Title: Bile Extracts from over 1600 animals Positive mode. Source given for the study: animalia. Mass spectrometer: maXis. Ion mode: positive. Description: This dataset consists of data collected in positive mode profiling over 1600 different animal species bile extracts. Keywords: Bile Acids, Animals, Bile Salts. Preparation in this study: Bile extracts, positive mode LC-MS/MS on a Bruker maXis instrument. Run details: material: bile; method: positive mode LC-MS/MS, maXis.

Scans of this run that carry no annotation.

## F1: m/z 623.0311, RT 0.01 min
peak_list <- data.frame(mz = c(125.996, 245.938, 269.937, 287.951, 289.943, 290.927, 291.936, 329.956, 331.955, 333.952, 351.958, 353.951, 373.966, 391.972, 393.970, 395.968, 413.976, 415.973, 455.987, 457.982, 475.994, 477.989, 478.983, 540.006, 541.006, 558.018, 559.017, 623.032),
  intensity = c(47, 40, 47, 40, 83, 39, 45, 46, 141, 45, 118, 40, 45, 42, 265, 51, 183, 131, 204, 80, 257, 404, 53, 1000, 107, 369, 39, 950))

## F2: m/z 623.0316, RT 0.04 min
peak_list <- data.frame(mz = c(125.994, 245.937, 269.934, 287.948, 289.941, 290.926, 311.950, 329.959, 331.954, 333.948, 351.959, 353.953, 373.962, 391.973, 393.971, 395.968, 413.976, 415.971, 455.989, 457.980, 475.992, 477.990, 478.989, 540.006, 541.012, 558.016, 559.016, 623.031),
  intensity = c(43, 36, 40, 44, 67, 50, 38, 43, 130, 58, 89, 67, 53, 35, 227, 54, 152, 147, 227, 57, 206, 384, 65, 954, 144, 327, 41, 1000))

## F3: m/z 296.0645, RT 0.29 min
peak_list <- data.frame(mz = c(104.110, 105.117, 108.080, 111.076, 112.042, 140.069, 141.003, 150.076, 158.967, 162.052, 164.121, 180.906, 181.010, 184.092, 184.978, 203.050, 207.994, 212.105, 213.112, 214.001, 230.138, 231.129, 236.989, 237.993, 281.136, 294.088, 296.067),
  intensity = c(1000, 105, 31, 37, 70, 38, 31, 37, 31, 33, 38, 43, 64, 51, 40, 106, 30, 32, 43, 32, 96, 30, 116, 47, 30, 35, 142))

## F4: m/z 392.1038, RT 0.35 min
peak_list <- data.frame(mz = c(98.921, 99.106, 104.112, 114.067, 134.022, 135.010, 152.039, 152.070, 159.076, 184.985, 198.974, 214.004, 221.019, 222.025, 223.025, 250.031, 262.030, 276.142, 280.089, 281.093, 335.051),
  intensity = c(21, 24, 149, 21, 21, 27, 24, 23, 21, 45, 56, 20, 1000, 63, 38, 20, 21, 24, 260, 31, 23))

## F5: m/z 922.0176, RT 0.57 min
peak_list <- data.frame(mz = c(104.108, 160.957, 221.019, 225.097, 280.093, 296.080, 297.108, 298.065, 582.228, 677.979, 922.021),
  intensity = c(42, 45, 82, 40, 315, 89, 35, 41, 33, 35, 1000))

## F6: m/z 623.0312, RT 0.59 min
peak_list <- data.frame(mz = c(204.976, 280.093, 287.947, 289.936, 290.926, 311.940, 329.964, 331.949, 333.943, 349.963, 351.959, 352.935, 353.956, 393.972, 395.967, 413.970, 415.974, 416.953, 455.986, 457.983, 475.992, 477.991, 478.992, 540.004, 541.007, 557.940, 558.015, 623.031),
  intensity = c(47, 50, 51, 56, 37, 38, 40, 95, 39, 37, 63, 41, 44, 190, 41, 110, 101, 49, 199, 70, 207, 361, 62, 1000, 90, 41, 362, 807))

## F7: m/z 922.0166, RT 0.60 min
peak_list <- data.frame(mz = c(104.111, 112.056, 221.017, 280.092, 296.064, 297.018, 354.032, 629.220, 683.972, 922.012),
  intensity = c(122, 37, 67, 214, 71, 30, 30, 34, 29, 1000))

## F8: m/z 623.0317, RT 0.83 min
peak_list <- data.frame(mz = c(125.994, 245.939, 269.936, 287.946, 289.945, 290.925, 291.939, 309.951, 311.943, 329.957, 331.954, 351.959, 352.946, 353.949, 373.964, 393.972, 413.976, 415.973, 455.987, 457.979, 475.992, 477.986, 478.983, 540.006, 541.006, 558.016, 559.015, 623.031),
  intensity = c(47, 37, 52, 45, 76, 40, 45, 40, 43, 56, 159, 103, 51, 47, 39, 260, 139, 167, 206, 84, 270, 440, 46, 971, 145, 374, 38, 1000))

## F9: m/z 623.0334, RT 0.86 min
peak_list <- data.frame(mz = c(125.994, 269.937, 289.943, 290.929, 291.934, 292.923, 311.941, 329.959, 331.954, 333.947, 349.961, 351.960, 352.944, 353.956, 373.966, 393.967, 395.964, 413.976, 415.973, 455.989, 457.980, 475.994, 477.989, 478.988, 540.006, 541.008, 558.016, 623.033),
  intensity = c(63, 50, 70, 54, 36, 37, 39, 55, 128, 54, 35, 108, 42, 74, 55, 224, 44, 130, 165, 221, 62, 207, 414, 47, 1000, 121, 351, 953))

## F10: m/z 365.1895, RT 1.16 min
peak_list <- data.frame(mz = c(128.108, 129.119, 134.061, 152.075, 153.049, 164.111, 165.114, 168.066, 170.077, 174.078, 199.135, 202.002, 203.093, 212.125, 230.099, 230.141, 246.126, 265.134, 281.150, 286.087, 288.912, 308.133, 311.163),
  intensity = c(1000, 90, 59, 68, 68, 199, 97, 67, 70, 61, 68, 55, 56, 76, 88, 209, 58, 57, 77, 55, 55, 55, 81))

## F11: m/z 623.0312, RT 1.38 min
peak_list <- data.frame(mz = c(125.993, 245.940, 247.935, 269.936, 287.948, 289.941, 290.927, 291.940, 309.950, 329.959, 331.953, 351.958, 353.956, 373.966, 393.969, 395.966, 413.976, 415.973, 455.986, 457.986, 475.995, 477.989, 478.987, 540.006, 541.007, 558.017, 559.023, 623.033),
  intensity = c(41, 46, 35, 45, 36, 73, 48, 42, 40, 34, 120, 91, 51, 39, 223, 56, 158, 133, 191, 68, 240, 420, 54, 1000, 125, 345, 38, 893))

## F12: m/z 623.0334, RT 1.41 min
peak_list <- data.frame(mz = c(125.993, 245.938, 269.938, 287.947, 289.942, 290.926, 291.939, 311.948, 329.955, 331.952, 349.963, 351.959, 353.954, 373.961, 393.970, 395.966, 413.976, 415.972, 455.988, 457.982, 475.993, 477.989, 478.984, 540.007, 541.010, 558.017, 559.021, 623.031),
  intensity = c(45, 35, 38, 40, 93, 57, 52, 36, 43, 132, 35, 97, 47, 44, 226, 36, 152, 138, 207, 76, 255, 400, 56, 1000, 127, 308, 44, 904))

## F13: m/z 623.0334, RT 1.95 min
peak_list <- data.frame(mz = c(287.946, 289.942, 290.929, 291.942, 311.949, 329.956, 331.951, 333.953, 351.961, 352.947, 353.956, 373.965, 391.974, 393.969, 395.968, 413.977, 415.973, 416.949, 455.987, 457.981, 475.990, 477.988, 478.982, 540.005, 541.007, 558.014, 559.024, 623.031),
  intensity = c(59, 78, 51, 38, 39, 38, 124, 41, 101, 36, 57, 39, 39, 237, 43, 157, 159, 37, 193, 63, 264, 406, 50, 1000, 147, 335, 50, 955))

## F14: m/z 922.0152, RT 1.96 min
peak_list <- data.frame(mz = c(299.022, 364.125, 453.942, 677.958, 789.996, 922.015),
  intensity = c(12, 14, 19, 30, 39, 1000))

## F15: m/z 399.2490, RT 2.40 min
peak_list <- data.frame(mz = c(95.088, 98.988, 104.108, 125.004, 131.050, 143.008, 152.065, 158.063, 161.027, 167.101, 180.082, 184.075, 185.007, 185.076, 197.091, 198.083, 199.070, 217.143, 220.146, 256.129, 269.132, 300.091, 300.119, 303.126, 318.146, 334.164, 380.099, 382.213),
  intensity = c(36, 52, 135, 189, 40, 91, 58, 42, 63, 36, 43, 1000, 41, 123, 38, 42, 91, 79, 36, 37, 42, 81, 72, 58, 55, 42, 37, 72))

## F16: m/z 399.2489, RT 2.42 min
peak_list <- data.frame(mz = c(97.107, 98.988, 104.109, 105.119, 125.000, 138.072, 142.086, 156.103, 180.069, 181.142, 182.052, 184.075, 185.077, 194.058, 199.085, 204.088, 207.118, 215.137, 217.130, 229.952, 251.122, 258.105, 265.091, 275.094, 300.123, 319.130, 382.193, 397.214),
  intensity = c(52, 120, 215, 35, 134, 34, 34, 44, 47, 35, 34, 1000, 123, 35, 59, 40, 35, 89, 59, 32, 35, 33, 35, 34, 87, 43, 105, 41))

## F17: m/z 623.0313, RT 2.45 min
peak_list <- data.frame(mz = c(125.992, 204.976, 267.940, 269.936, 287.950, 289.944, 290.927, 291.940, 331.952, 333.945, 351.960, 353.956, 373.965, 393.970, 395.965, 413.976, 415.971, 416.952, 455.988, 457.985, 475.994, 477.988, 478.988, 540.005, 541.007, 558.015, 559.020, 623.032),
  intensity = c(39, 42, 48, 56, 45, 82, 60, 42, 128, 43, 107, 50, 61, 255, 44, 148, 137, 38, 198, 72, 239, 386, 53, 1000, 128, 365, 40, 981))

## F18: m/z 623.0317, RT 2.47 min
peak_list <- data.frame(mz = c(125.993, 269.936, 289.942, 290.926, 291.939, 311.947, 329.959, 331.955, 333.946, 351.958, 352.940, 353.957, 373.962, 393.971, 395.964, 413.976, 415.969, 416.963, 455.987, 457.990, 475.992, 477.988, 478.983, 540.005, 541.008, 558.018, 559.018, 623.033),
  intensity = c(49, 50, 69, 43, 38, 36, 35, 130, 34, 95, 44, 58, 46, 227, 46, 161, 142, 35, 195, 59, 209, 396, 44, 1000, 128, 363, 45, 957))

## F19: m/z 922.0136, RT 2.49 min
peak_list <- data.frame(mz = c(174.015, 184.079, 206.046, 245.102, 301.072, 334.070, 411.211, 414.060, 414.107, 414.189, 423.094, 447.200, 508.102, 727.335, 789.939, 922.020),
  intensity = c(15, 25, 18, 17, 114, 15, 16, 15, 19, 37, 15, 16, 29, 17, 21, 1000))

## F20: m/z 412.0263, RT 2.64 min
peak_list <- data.frame(mz = c(104.107, 159.045, 174.031, 175.041, 184.075, 191.034, 191.070, 192.039, 206.053, 207.011, 207.065, 208.072, 212.095, 223.058, 224.059, 234.071, 239.038, 300.042, 301.043, 302.033, 332.066, 333.070, 334.065, 361.992),
  intensity = c(28, 84, 24, 77, 167, 684, 113, 41, 37, 105, 67, 20, 74, 1000, 92, 28, 105, 605, 114, 29, 593, 115, 36, 24))

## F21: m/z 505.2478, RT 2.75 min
peak_list <- data.frame(mz = c(104.109, 141.024, 160.052, 179.066, 184.076, 185.085, 191.008, 191.031, 191.070, 192.079, 206.061, 207.063, 214.091, 223.061, 228.136, 239.030, 245.100, 263.097, 282.034, 283.041, 300.045, 301.006, 301.079, 314.056, 315.069, 332.068, 333.063, 418.201),
  intensity = c(26, 38, 34, 23, 123, 45, 27, 79, 59, 77, 24, 61, 26, 204, 23, 38, 27, 25, 424, 34, 237, 24, 28, 230, 75, 1000, 58, 27))

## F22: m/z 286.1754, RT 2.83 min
peak_list <- data.frame(mz = c(106.030, 112.047, 114.070, 115.053, 115.072, 127.102, 128.090, 137.046, 138.081, 140.086, 152.085, 154.049, 164.112, 165.052, 166.059, 175.081, 182.053, 182.121, 184.071, 186.057, 186.088, 189.094, 198.088, 208.137, 250.155, 254.146, 270.143, 284.174),
  intensity = c(50, 51, 1000, 56, 83, 64, 48, 61, 49, 328, 261, 76, 47, 53, 64, 53, 53, 52, 178, 119, 210, 46, 143, 51, 120, 168, 49, 59))

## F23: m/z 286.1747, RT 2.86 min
peak_list <- data.frame(mz = c(95.092, 96.045, 112.087, 112.115, 114.071, 115.052, 126.069, 127.075, 138.066, 140.083, 141.085, 152.083, 153.093, 170.055, 172.073, 180.072, 184.031, 184.073, 185.077, 186.089, 187.092, 198.086, 208.143, 250.145, 254.096, 254.148, 255.149, 286.177),
  intensity = c(28, 29, 26, 121, 190, 72, 52, 27, 70, 491, 52, 566, 36, 131, 42, 28, 44, 564, 152, 1000, 74, 224, 35, 30, 29, 269, 67, 48))

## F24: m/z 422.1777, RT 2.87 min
peak_list <- data.frame(mz = c(104.105, 117.043, 121.065, 136.081, 137.058, 146.982, 172.134, 184.073, 194.156, 195.114, 201.130, 203.046, 205.103, 209.152, 215.048, 216.143, 221.060, 227.149, 244.118, 258.075, 283.132, 305.150, 306.166, 341.108, 354.123, 363.163, 364.163, 422.176),
  intensity = c(129, 97, 120, 145, 94, 135, 88, 1000, 97, 145, 120, 110, 115, 102, 131, 109, 294, 94, 88, 115, 109, 121, 128, 118, 105, 950, 209, 288))

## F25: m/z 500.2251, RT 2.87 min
peak_list <- data.frame(mz = c(104.097, 104.113, 120.087, 125.006, 136.049, 155.046, 172.076, 180.068, 184.075, 187.111, 195.096, 208.108, 219.116, 223.122, 235.104, 237.082, 239.154, 240.123, 243.116, 256.130, 271.127, 276.139, 277.078, 305.111, 323.167, 325.088, 437.272, 480.230),
  intensity = c(81, 161, 113, 75, 75, 99, 216, 99, 1000, 83, 129, 91, 88, 80, 105, 74, 209, 88, 167, 73, 80, 99, 74, 93, 72, 90, 77, 180))

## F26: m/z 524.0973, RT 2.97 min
peak_list <- data.frame(mz = c(104.110, 109.099, 156.987, 160.053, 161.097, 184.071, 191.066, 192.074, 213.088, 286.149, 315.988, 316.038, 317.042, 318.017, 319.042, 333.131, 347.970, 348.065, 349.065, 349.202, 350.018, 350.052, 351.070, 354.234, 401.245, 508.243, 521.247),
  intensity = c(61, 26, 21, 21, 22, 65, 22, 64, 23, 25, 43, 414, 52, 41, 23, 22, 22, 1000, 172, 30, 20, 56, 21, 28, 23, 22, 24))

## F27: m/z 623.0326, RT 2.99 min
peak_list <- data.frame(mz = c(125.994, 269.938, 274.936, 287.951, 289.944, 290.928, 309.951, 329.959, 331.947, 351.961, 352.941, 353.957, 373.962, 393.968, 395.964, 413.977, 415.974, 416.962, 455.985, 457.986, 475.996, 477.990, 478.986, 540.007, 541.011, 558.018, 559.019, 623.032),
  intensity = c(44, 56, 42, 46, 74, 48, 41, 41, 113, 87, 48, 57, 58, 209, 47, 147, 161, 39, 215, 78, 236, 412, 47, 1000, 96, 361, 39, 954))

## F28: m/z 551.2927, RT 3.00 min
peak_list <- data.frame(mz = c(114.094, 115.093, 120.086, 136.071, 137.047, 173.128, 177.091, 184.076, 185.170, 198.113, 199.182, 201.124, 209.162, 212.128, 213.130, 213.158, 216.124, 227.135, 227.175, 228.181, 234.128, 249.117, 255.173, 262.073, 263.175, 290.167, 293.183, 311.194),
  intensity = c(646, 135, 104, 104, 105, 216, 523, 292, 146, 160, 203, 195, 102, 462, 107, 128, 150, 125, 1000, 360, 242, 100, 401, 99, 133, 99, 139, 138))

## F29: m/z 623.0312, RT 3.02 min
peak_list <- data.frame(mz = c(125.995, 269.934, 287.946, 289.942, 290.928, 291.938, 311.949, 329.956, 331.955, 333.950, 349.966, 351.959, 353.957, 373.964, 393.969, 395.966, 411.984, 413.977, 415.971, 455.987, 457.982, 475.991, 477.989, 478.985, 540.005, 541.010, 558.014, 623.032),
  intensity = c(44, 42, 46, 85, 56, 53, 51, 62, 126, 53, 48, 81, 52, 60, 225, 59, 41, 183, 136, 234, 66, 217, 360, 49, 1000, 134, 388, 947))

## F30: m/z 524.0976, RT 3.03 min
peak_list <- data.frame(mz = c(104.107, 112.088, 115.096, 137.051, 178.089, 184.074, 191.062, 192.073, 202.090, 210.041, 213.119, 225.141, 241.109, 259.097, 263.106, 269.107, 271.086, 304.069, 316.040, 316.151, 317.038, 340.146, 348.062, 349.066, 349.194, 350.069, 360.152, 522.218),
  intensity = c(114, 44, 40, 41, 38, 294, 81, 130, 43, 39, 44, 38, 49, 36, 38, 39, 45, 36, 513, 41, 101, 37, 1000, 149, 44, 110, 51, 35))

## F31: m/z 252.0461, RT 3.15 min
peak_list <- data.frame(mz = c(177.061, 184.076, 191.013, 192.019, 194.991, 195.996, 209.031, 212.997, 224.995, 227.036, 228.038, 229.020, 230.024, 231.011, 232.013, 233.006, 236.972, 241.028, 243.004, 244.007, 245.047, 249.020, 250.018),
  intensity = c(41, 26, 140, 25, 133, 24, 41, 74, 36, 915, 145, 139, 24, 1000, 138, 118, 20, 56, 92, 21, 32, 233, 35))

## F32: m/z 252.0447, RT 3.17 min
peak_list <- data.frame(mz = c(119.093, 176.983, 177.061, 181.059, 184.074, 186.996, 191.017, 194.992, 205.004, 209.019, 213.000, 216.126, 223.023, 224.988, 227.035, 228.031, 228.979, 229.019, 231.010, 232.007, 233.012, 241.028, 243.001, 244.002, 244.986, 246.999, 249.022, 250.029),
  intensity = c(34, 34, 41, 37, 41, 116, 70, 112, 82, 69, 71, 50, 38, 78, 736, 164, 38, 141, 1000, 152, 159, 53, 335, 43, 70, 34, 157, 53))

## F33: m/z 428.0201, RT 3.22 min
peak_list <- data.frame(mz = c(120.087, 136.071, 145.102, 162.092, 164.070, 173.131, 177.100, 184.074, 187.048, 191.041, 201.125, 216.995, 231.172, 235.044, 235.143, 249.063, 252.162, 264.128, 315.962, 316.038, 317.033, 318.022, 348.018, 348.060, 349.068, 350.068, 390.079, 428.015),
  intensity = c(42, 28, 29, 180, 30, 87, 31, 93, 29, 55, 72, 29, 30, 35, 33, 32, 33, 34, 55, 1000, 189, 44, 36, 325, 91, 50, 31, 32))

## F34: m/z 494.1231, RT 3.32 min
peak_list <- data.frame(mz = c(159.044, 184.074, 191.070, 192.071, 284.049, 285.052, 300.044, 301.048, 316.074, 317.075, 332.069, 333.069, 334.077),
  intensity = c(118, 36, 1000, 127, 96, 27, 209, 33, 124, 31, 348, 64, 21))

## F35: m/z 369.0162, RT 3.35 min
peak_list <- data.frame(mz = c(136.075, 175.072, 184.034, 184.079, 234.134, 236.136, 240.095, 247.934, 270.976, 290.991, 300.010, 310.981, 320.179, 321.192, 329.147, 339.227, 342.219, 348.098, 357.246, 366.152),
  intensity = c(566, 518, 540, 1000, 592, 619, 934, 798, 636, 531, 513, 540, 557, 544, 557, 526, 531, 513, 649, 741))

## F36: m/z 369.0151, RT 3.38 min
peak_list <- data.frame(mz = c(120.982, 124.049, 181.071, 184.074, 235.094, 247.924, 249.099, 276.055, 285.043, 290.987, 302.111, 317.188, 320.105, 323.063, 339.223, 345.049, 367.213),
  intensity = c(274, 300, 393, 833, 286, 357, 302, 364, 333, 424, 319, 326, 348, 298, 1000, 705, 283))

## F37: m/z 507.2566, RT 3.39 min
peak_list <- data.frame(mz = c(99.072, 104.111, 105.112, 115.043, 129.068, 135.110, 137.051, 159.044, 159.076, 174.092, 175.121, 184.074, 191.067, 204.954, 231.078, 243.081, 250.156, 251.164, 271.042, 292.110, 300.018, 314.058, 324.146, 324.197, 332.059, 413.168, 448.189, 507.252),
  intensity = c(57, 194, 77, 59, 59, 65, 111, 83, 57, 69, 74, 1000, 213, 58, 63, 61, 486, 90, 75, 91, 63, 59, 59, 60, 182, 67, 79, 94))

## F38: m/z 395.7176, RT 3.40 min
peak_list <- data.frame(mz = c(129.082, 129.104, 131.082, 159.080, 160.082, 175.116, 182.048, 185.167, 186.167, 209.094, 226.120, 230.114, 234.147, 243.094, 244.128, 245.117, 254.108, 254.153, 265.119, 266.111, 280.136, 284.049, 297.150, 315.167, 316.077, 325.149, 345.142, 349.167),
  intensity = c(294, 1000, 219, 771, 162, 175, 141, 979, 150, 166, 646, 279, 592, 153, 531, 214, 165, 174, 169, 239, 282, 574, 225, 177, 582, 149, 205, 247))

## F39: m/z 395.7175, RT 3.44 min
peak_list <- data.frame(mz = c(129.101, 130.086, 131.085, 136.075, 159.079, 183.114, 184.079, 185.168, 187.107, 205.093, 209.120, 211.099, 212.099, 213.165, 223.105, 226.118, 234.137, 235.133, 244.128, 245.072, 263.080, 266.111, 280.137, 281.148, 284.053, 338.179, 349.165, 394.197),
  intensity = c(443, 115, 244, 109, 344, 132, 338, 350, 122, 101, 103, 234, 121, 152, 124, 281, 1000, 247, 168, 145, 199, 138, 622, 204, 154, 110, 117, 122))

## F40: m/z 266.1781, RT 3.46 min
peak_list <- data.frame(mz = c(109.105, 114.071, 118.092, 126.017, 127.092, 129.104, 130.085, 130.111, 145.103, 155.083, 155.121, 178.064, 186.133, 190.985, 204.149, 209.034, 209.101, 213.045, 222.164, 227.060, 228.140, 230.144, 231.147, 245.069, 250.124, 250.145, 257.157, 263.077),
  intensity = c(93, 91, 77, 73, 106, 1000, 83, 83, 86, 67, 167, 67, 81, 70, 97, 75, 79, 92, 67, 76, 199, 129, 86, 192, 71, 122, 66, 201))

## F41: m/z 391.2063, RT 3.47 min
peak_list <- data.frame(mz = c(104.108, 109.109, 120.084, 121.097, 129.105, 141.091, 149.025, 162.094, 171.115, 181.096, 184.072, 189.120, 195.129, 199.097, 207.111, 208.113, 230.106, 230.153, 231.139, 235.107, 248.161, 255.117, 278.152, 282.138, 295.170, 348.193, 373.170, 389.151),
  intensity = c(92, 76, 121, 118, 378, 76, 87, 204, 84, 172, 270, 72, 85, 73, 1000, 93, 80, 285, 69, 103, 164, 71, 76, 86, 65, 94, 89, 78))

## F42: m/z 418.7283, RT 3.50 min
peak_list <- data.frame(mz = c(120.080, 129.103, 146.978, 172.083, 175.090, 184.076, 190.086, 199.143, 201.117, 217.101, 222.124, 235.107, 236.109, 239.150, 240.129, 241.143, 245.089, 245.118, 257.161, 263.098, 276.137, 280.118, 321.148, 338.209, 339.196, 356.074, 356.219, 417.132),
  intensity = c(342, 236, 109, 96, 219, 252, 202, 129, 101, 88, 112, 1000, 174, 272, 337, 164, 118, 113, 100, 149, 102, 124, 135, 100, 107, 98, 196, 90))

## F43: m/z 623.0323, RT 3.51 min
peak_list <- data.frame(mz = c(125.995, 184.075, 245.934, 269.937, 274.933, 289.943, 290.926, 291.939, 329.959, 331.953, 333.951, 351.957, 353.949, 373.962, 393.974, 395.962, 413.978, 415.972, 455.985, 457.985, 475.994, 477.990, 478.981, 540.005, 541.004, 558.020, 559.021, 623.033),
  intensity = c(57, 43, 42, 34, 34, 84, 37, 45, 46, 135, 42, 73, 39, 37, 229, 57, 164, 135, 214, 88, 255, 385, 58, 986, 77, 342, 64, 1000))

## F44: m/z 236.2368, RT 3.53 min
peak_list <- data.frame(mz = c(95.088, 107.056, 109.105, 110.073, 112.046, 116.050, 121.102, 135.120, 140.078, 143.093, 147.090, 148.089, 153.073, 162.107, 166.102, 170.106, 174.981, 179.117, 181.022, 187.020, 189.100, 192.152, 193.057, 194.123, 205.098, 220.138, 221.154, 236.237),
  intensity = c(208, 54, 77, 63, 62, 49, 99, 191, 76, 48, 83, 70, 48, 48, 66, 58, 54, 92, 54, 58, 60, 63, 52, 62, 49, 72, 49, 1000))

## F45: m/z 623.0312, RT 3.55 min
peak_list <- data.frame(mz = c(269.941, 287.950, 289.946, 291.939, 329.960, 331.954, 351.960, 353.957, 373.959, 393.970, 411.983, 413.980, 415.970, 455.985, 457.979, 475.994, 477.992, 478.990, 540.005, 541.006, 558.019, 559.022, 623.031),
  intensity = c(36, 71, 69, 38, 55, 73, 91, 48, 50, 227, 37, 133, 143, 183, 59, 219, 377, 60, 1000, 140, 362, 46, 911))

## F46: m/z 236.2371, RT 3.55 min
peak_list <- data.frame(mz = c(95.082, 96.062, 96.097, 103.052, 108.067, 109.104, 114.070, 121.108, 123.048, 123.074, 125.018, 131.052, 135.117, 136.078, 138.049, 146.072, 147.116, 150.096, 152.075, 158.095, 165.040, 182.094, 192.151, 220.129, 227.022, 227.045, 228.095, 236.236),
  intensity = c(113, 56, 64, 62, 54, 88, 62, 95, 56, 81, 54, 54, 249, 64, 58, 58, 81, 78, 101, 66, 77, 70, 68, 109, 61, 68, 94, 1000))

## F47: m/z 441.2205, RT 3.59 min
peak_list <- data.frame(mz = c(105.072, 120.084, 129.105, 134.096, 144.082, 151.083, 162.093, 163.097, 171.085, 174.115, 175.079, 184.073, 198.096, 203.096, 210.095, 212.098, 212.122, 228.104, 246.114, 264.127, 265.123, 276.155, 279.153, 279.181, 285.093, 321.179, 322.184, 357.175),
  intensity = c(84, 419, 89, 110, 108, 68, 1000, 175, 49, 45, 43, 167, 155, 40, 45, 58, 56, 74, 71, 152, 62, 41, 74, 47, 40, 89, 45, 159))

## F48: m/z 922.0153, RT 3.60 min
peak_list <- data.frame(mz = c(136.080, 149.109, 183.079, 197.080, 199.150, 215.139, 243.151, 330.168, 370.160, 387.195, 451.224, 466.268, 470.211, 478.225, 487.211, 499.296, 523.198, 562.261, 606.228, 618.313, 620.226, 639.238, 677.983, 691.282, 738.311, 789.984, 790.016, 922.013),
  intensity = c(22, 19, 18, 16, 18, 21, 24, 18, 18, 17, 17, 17, 20, 16, 18, 19, 17, 21, 25, 17, 20, 16, 16, 18, 18, 29, 27, 1000))

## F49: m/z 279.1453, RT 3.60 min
peak_list <- data.frame(mz = c(98.974, 103.056, 105.080, 108.047, 110.039, 120.084, 129.109, 130.064, 133.064, 136.085, 137.048, 149.018, 153.046, 154.026, 157.106, 159.090, 164.052, 176.113, 184.072, 190.107, 194.114, 205.101, 206.080, 207.076, 219.074, 229.100, 234.136, 244.116),
  intensity = c(54, 88, 66, 79, 62, 242, 61, 72, 63, 61, 1000, 69, 121, 53, 55, 127, 117, 82, 112, 57, 57, 94, 89, 62, 66, 60, 168, 62))

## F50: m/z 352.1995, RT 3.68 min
peak_list <- data.frame(mz = c(104.110, 116.068, 129.103, 133.103, 137.047, 153.037, 155.118, 158.093, 161.094, 172.124, 173.098, 173.131, 175.118, 184.074, 185.171, 187.148, 201.119, 213.155, 231.143, 253.204, 258.103, 275.155, 292.161, 301.094, 321.141, 338.177, 350.187, 350.230),
  intensity = c(160, 145, 266, 99, 628, 88, 91, 95, 228, 146, 88, 312, 211, 1000, 95, 107, 91, 87, 100, 89, 88, 87, 97, 99, 117, 95, 151, 259))

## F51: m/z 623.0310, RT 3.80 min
peak_list <- data.frame(mz = c(125.993, 269.936, 287.948, 289.942, 290.931, 291.940, 329.960, 331.953, 333.954, 351.957, 352.940, 353.953, 373.962, 391.978, 393.970, 395.967, 411.979, 413.975, 415.973, 455.986, 457.981, 475.992, 477.988, 478.987, 540.005, 541.009, 558.019, 623.033),
  intensity = c(41, 39, 60, 80, 49, 42, 51, 140, 40, 90, 37, 45, 45, 38, 230, 54, 38, 148, 151, 218, 64, 248, 401, 54, 966, 132, 343, 1000))
